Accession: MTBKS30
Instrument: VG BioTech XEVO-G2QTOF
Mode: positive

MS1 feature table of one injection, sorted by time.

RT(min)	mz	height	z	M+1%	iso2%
2.76	660.164	7.6e2	1	63	-
2.76	803.116	7.2e2	-	-	-
2.77	762.120	4.5e2	-	-	-
2.77	206.097	3.4e2	-	-	-
2.77	913.266	8.0e2	-	-	-
2.77	402.561	4.8e2	-	-	-
2.77	273.063	9.7e2	-	-	-
2.77	747.168	4.9e2	1	27	-
2.78	692.191	9.0e2	-	-	-
2.78	747.158	5.2e2	-	-	-
2.78	911.253	4.2e2	-	-	-
2.78	351.144	3.6e2	-	-	-
2.78	808.115	7.5e2	-	-	-
2.78	912.285	4.7e2	-	-	-
2.78	726.218	4.3e2	-	-	-
2.79	803.136	5.6e2	-	-	-
2.79	295.063	4.5e2	-	-	-
2.79	273.057	5.6e2	-	-	-
2.79	382.060	3.4e2	-	-	-
2.79	130.967	5.7e2	-	-	-
2.79	711.200	4.9e2	1	23	-
2.79	914.271	7.9e2	-	-	-
2.79	721.256	4.3e2	1	45	-
2.80	759.289	4.9e2	1	44	-
2.80	182.982	4.3e2	-	-	-
2.80	130.965	4.9e2	-	-	-
2.80	912.275	4.1e2	-	-	-
2.80	132.080	3.9e2	-	-	-
2.80	727.206	3.4e2	-	-	-
2.80	345.142	3.9e2	-	-	-
2.80	911.265	8.3e2	-	-	-
2.81	911.277	1.1e3	-	-	-
2.81	721.244	6.0e2	-	-	-
2.81	190.077	4.0e2	1	19	-
2.81	159.092	6.7e2	-	-	-
2.81	705.166	6.5e2	1	54	-
2.81	345.134	4.8e2	-	-	-
2.81	759.302	4.7e2	-	-	-
2.81	660.156	4.6e2	-	-	-
2.82	747.156	4.4e2	-	-	-
2.82	141.959	4.0e2	-	-	-
2.82	692.178	8.4e2	-	-	-
2.82	273.060	5.5e2	-	-	-
2.83	344.114	4.8e2	-	-	-
2.83	327.120	4.0e2	-	-	-
2.83	517.120	6.9e2	-	-	-
2.83	747.170	4.1e2	-	-	-
2.83	736.671	3.8e2	-	-	-
2.84	137.059	5.9e2	-	-	-
2.84	341.087	8.8e2	-	-	-
2.84	1416.346	3.6e2	-	-	-
2.84	747.144	5.2e2	-	-	-
2.84	345.133	6.2e2	1	33	-
2.84	186.954	3.5e2	-	-	-
2.84	1415.384	5.8e2	-	-	-
2.85	337.091	7.3e2	-	-	-
2.85	1088.732	5.0e2	-	-	-
2.85	1419.421	4.1e2	-	-	-
2.85	487.123	1.0e3	-	-	-
2.85	1418.361	8.1e2	-	-	-
2.85	137.058	5.7e2	-	-	-
2.85	1416.366	4.9e2	-	-	-
2.85	1090.758	4.2e2	-	-	-
2.85	535.148	3.6e2	1	24	-
2.85	660.168	7.0e2	1	31	-
2.85	499.130	6.7e2	1	25	-
2.85	693.185	5.3e2	-	-	-
2.86	705.182	8.3e2	-	-	-
2.86	735.653	7.6e2	-	-	-
2.86	726.243	5.3e2	-	-	-
2.86	1089.232	4.0e2	-	-	-
2.86	137.061	4.0e2	-	-	-
2.86	726.201	5.3e2	-	-	-
2.86	762.105	4.6e2	-	-	-
2.86	693.219	4.3e2	-	-	-
2.86	517.144	1.0e3	-	-	-
2.86	1415.360	8.4e2	-	-	-
2.86	110.020	5.0e2	-	-	-
2.86	469.116	4.9e2	-	-	-
2.86	736.173	4.8e2	-	-	-
2.87	1418.418	7.1e2	-	-	-
2.87	469.109	4.9e2	-	-	-
2.87	344.107	4.1e2	-	-	-
2.87	341.069	6.6e2	-	-	-
2.87	382.065	5.2e2	-	-	-
2.87	1089.253	4.5e2	2	127	-
2.87	950.336	3.7e2	-	-	-
2.87	727.216	3.4e2	-	-	-
2.87	736.665	6.8e2	-	-	-
2.87	499.120	6.8e2	-	-	-
2.87	723.177	4.3e2	-	-	-
2.87	734.653	4.1e2	2	134	-
2.87	488.131	4.1e2	-	-	-
2.87	803.143	4.0e2	-	-	-
2.87	724.199	3.5e2	-	-	-
2.87	356.107	3.5e2	-	-	-
2.87	594.256	5.7e2	-	-	-
2.87	1419.396	4.7e2	-	-	-
2.88	341.059	5.1e2	-	-	-
2.88	721.168	4.6e2	-	-	-
2.88	124.074	3.7e2	-	-	-
2.88	131.049	9.9e2	1	14	-
2.88	706.171	7.2e2	-	-	-
2.88	1415.384	6.6e2	-	-	-
2.88	185.163	3.7e2	-	-	-
2.88	737.172	3.6e2	-	-	-
2.88	513.102	3.4e2	-	-	-
2.88	734.150	4.1e2	-	-	-
2.88	163.076	6.0e2	-	-	-
2.88	726.210	4.5e2	-	-	-
2.88	660.177	3.5e2	-	-	-
2.89	224.129	8.9e2	-	-	-
2.89	1417.360	8.9e2	-	-	-
2.89	694.197	3.5e2	-	-	-
2.89	950.308	3.4e2	-	-	-
2.89	402.574	5.6e2	-	-	-
2.89	736.655	5.2e2	-	-	-
2.89	734.642	4.7e2	-	-	-
2.89	1418.344	4.2e2	-	-	-
2.89	177.054	1.0e3	-	-	-
2.89	516.108	7.4e2	-	-	-
2.89	488.131	4.2e2	-	-	-
2.89	518.127	3.6e2	-	-	-
2.89	516.128	1.0e3	-	-	-
2.89	594.259	6.8e2	-	-	-
2.89	248.127	3.8e2	-	-	-
2.89	659.162	3.7e2	-	-	-
2.90	487.118	9.6e2	-	-	-
2.90	1415.356	6.5e2	-	-	-
2.90	594.238	5.5e2	-	-	-
2.90	394.586	3.5e2	-	-	-
2.90	205.100	3.4e2	-	-	-
2.90	706.185	7.4e2	-	-	-
2.90	735.648	5.8e2	1	66	-
2.90	1417.425	5.6e2	1	120	-
2.90	1418.363	5.3e2	-	-	-
2.90	382.063	5.2e2	1	19	-
2.90	711.216	8.2e2	-	-	-
2.90	705.194	5.1e2	-	-	-
2.91	711.188	6.6e2	-	-	-
2.91	1418.386	6.2e2	-	-	-
2.91	723.187	4.9e2	-	-	-
2.91	693.224	4.1e2	1	32	-
2.92	487.134	8.5e2	-	-	-
2.92	466.114	4.0e2	-	-	-
2.92	487.118	6.5e2	-	-	-
2.92	726.230	4.6e2	-	-	-
2.93	711.229	4.0e2	-	-	-
2.93	402.562	3.6e2	-	-	-
2.93	517.151	4.2e2	-	-	-
2.93	692.196	9.3e2	-	-	-
2.93	773.213	1.0e3	-	-	-
2.93	295.062	9.1e2	-	-	-
2.93	708.197	5.7e2	-	-	-
2.93	726.218	3.6e2	-	-	-
2.94	466.105	5.4e2	-	-	-
2.94	353.081	4.0e2	1	23	-
2.94	705.177	7.1e2	-	-	-
2.95	691.149	6.2e2	-	-	-
2.95	179.032	5.5e2	-	-	-
2.95	354.092	5.0e2	-	-	-
2.96	337.091	9.7e2	-	-	-
2.96	710.216	6.9e2	-	-	-
2.96	595.172	6.5e2	-	-	-
2.96	692.183	5.0e2	-	-	-
2.96	354.100	3.8e2	-	-	-
2.97	327.107	8.2e2	-	-	-
2.97	705.154	4.4e2	-	-	-
2.97	396.128	4.3e2	-	-	-
2.97	711.204	3.9e2	-	-	-
2.97	127.074	3.6e2	-	-	-
2.97	692.198	4.5e2	-	-	-
2.97	449.039	3.4e2	-	-	-
2.97	291.086	3.4e2	-	-	-
2.98	135.044	5.6e2	-	-	-
2.98	139.039	4.7e2	-	-	-
2.98	265.156	4.2e2	-	-	-
2.98	595.163	9.5e2	-	-	-
2.98	179.035	4.7e2	-	-	-
2.98	327.114	3.5e2	-	-	-
2.98	356.101	3.9e2	-	-	-
2.98	691.201	6.7e2	-	-	-
2.98	354.088	3.9e2	-	-	-
2.98	447.107	3.5e2	-	-	-
2.99	594.261	5.7e2	-	-	-
2.99	596.172	3.8e2	-	-	-
2.99	370.091	3.7e2	-	-	-
2.99	613.177	8.9e2	-	-	-
2.99	577.163	3.8e2	1	35	-
2.99	387.153	7.1e2	-	-	-
2.99	710.177	3.4e2	-	-	-
2.99	515.114	7.2e2	-	-	-
2.99	594.237	4.7e2	-	-	-
2.99	169.977	3.9e2	-	-	-
3.00	517.148	3.6e2	-	-	-
3.00	517.134	5.9e2	-	-	-
3.00	111.019	3.7e2	-	-	-
3.00	710.203	1.0e3	-	-	-
3.00	594.253	8.8e2	-	-	-
3.00	130.966	6.3e2	-	-	-
